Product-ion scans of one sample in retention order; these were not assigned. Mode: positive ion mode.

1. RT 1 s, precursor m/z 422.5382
131.0026 | 0.87; 149.0119 | 1.00; 167.0208 | 0.85; 297.4887 | 0.58; 307.4873 | 0.30

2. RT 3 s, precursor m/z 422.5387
98.9760 | 0.18; 131.0017 | 0.48; 149.0121 | 1.00; 167.0236 | 0.35; 277.0573 | 0.16; 413.9805 | 0.15

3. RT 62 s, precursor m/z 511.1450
163.0375 | 0.03; 181.0500 | 0.01; 190.0254 | 0.01; 195.0641 | 0.07; 208.0372 | 0.02; 223.0599 | 1.00; 224.0634 | 0.13; 247.0592 | 0.11; 248.0640 | 0.02; 262.1270 | 0.02; 289.0710 | 0.01; 331.0793 | 0.06; 332.0824 | 0.02; 349.0905 | 0.04

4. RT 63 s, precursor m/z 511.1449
139.0390 | 0.01; 163.0392 | 0.02; 164.0428 | 0.01; 181.0504 | 0.02; 195.0644 | 0.07; 223.0599 | 1.00; 224.0619 | 0.11; 225.0668 | 0.03; 247.0600 | 0.10; 248.0616 | 0.02; 262.1264 | 0.02; 331.0808 | 0.06; 349.0910 | 0.03; 350.0963 | 0.02

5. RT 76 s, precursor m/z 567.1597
209.0316 | 0.24; 215.0227 | 0.25; 231.0516 | 0.34; 233.0335 | 0.93; 251.0432 | 0.86; 269.0569 | 0.24; 275.0437 | 0.36; 293.0539 | 0.53; 305.0907 | 0.29; 329.0912 | 0.34; 347.1021 | 0.72; 349.0804 | 0.77; 373.0829 | 0.24; 391.0897 | 1.00

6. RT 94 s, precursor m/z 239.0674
101.0234 | 0.78; 106.0094 | 0.45; 110.9748 | 0.35; 115.0141 | 0.74; 121.0150 | 0.34; 128.9851 | 0.31; 133.0160 | 0.23; 147.0113 | 1.00; 156.0176 | 0.64; 156.9803 | 0.35; 174.9917 | 0.70; 193.0015 | 0.90; 203.0228 | 0.44; 221.0327 | 0.76

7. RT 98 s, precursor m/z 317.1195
86.0979 | 0.06; 105.0333 | 0.04; 123.0444 | 0.10; 147.0140 | 0.04; 147.0437 | 0.09; 149.0585 | 0.14; 155.0675 | 0.05; 165.0545 | 0.15; 169.0468 | 1.00; 170.0509 | 0.04; 185.0422 | 0.07; 203.0531 | 0.05; 221.0347 | 0.06; 317.1190 | 0.21

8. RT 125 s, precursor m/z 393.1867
128.1054 | 0.11; 147.0448 | 0.10; 164.1061 | 0.14; 165.0544 | 0.60; 182.0797 | 0.17; 208.0975 | 0.12; 226.1071 | 0.13; 244.0837 | 0.18; 244.1181 | 1.00; 245.1219 | 0.12; 262.1281 | 0.57; 295.1649 | 0.18; 317.1038 | 0.13; 339.1592 | 0.10

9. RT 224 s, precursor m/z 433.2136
144.1018 | 0.29; 147.1161 | 0.14; 175.1123 | 0.08; 188.0558 | 0.08; 193.1230 | 0.11; 217.1211 | 0.13; 226.1054 | 0.11; 235.1328 | 0.10; 244.1178 | 1.00; 245.1226 | 0.13; 262.1288 | 0.58; 263.1341 | 0.06; 397.1967 | 0.11; 433.2168 | 0.09

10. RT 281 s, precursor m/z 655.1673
109.0278 | 0.06; 147.0450 | 1.00; 148.0467 | 0.13; 181.0485 | 0.07; 282.1104 | 0.10; 291.0844 | 0.07; 309.1020 | 0.04; 347.0771 | 0.46; 348.0759 | 0.10; 448.1392 | 0.05; 449.1326 | 0.05; 495.0983 | 0.05; 515.0938 | 0.06; 627.1503 | 0.04

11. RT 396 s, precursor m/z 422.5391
130.9993 | 0.44; 149.0121 | 1.00; 167.0224 | 0.76; 277.0604 | 0.38; 291.1122 | 0.32; 309.1196 | 0.74; 337.1210 | 0.32

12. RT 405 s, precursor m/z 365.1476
219.0920 | 0.14; 234.0784 | 0.37; 235.0867 | 0.16; 236.0777 | 0.13; 245.0707 | 0.11; 247.0857 | 0.13; 262.0740 | 0.49; 263.0807 | 0.33; 263.1187 | 0.12; 291.1125 | 0.86; 292.1168 | 0.17; 309.1226 | 1.00; 337.1176 | 0.24; 365.1482 | 0.17

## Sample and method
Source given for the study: food metagenome
Acquired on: maXis
Method: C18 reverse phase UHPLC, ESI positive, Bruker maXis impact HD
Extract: ethanol-water (9:1)
Food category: beverage_alcoholic
Setting: liquid
Material: beverage
Dataset: GFOP - Food - Beverage - Data set 1
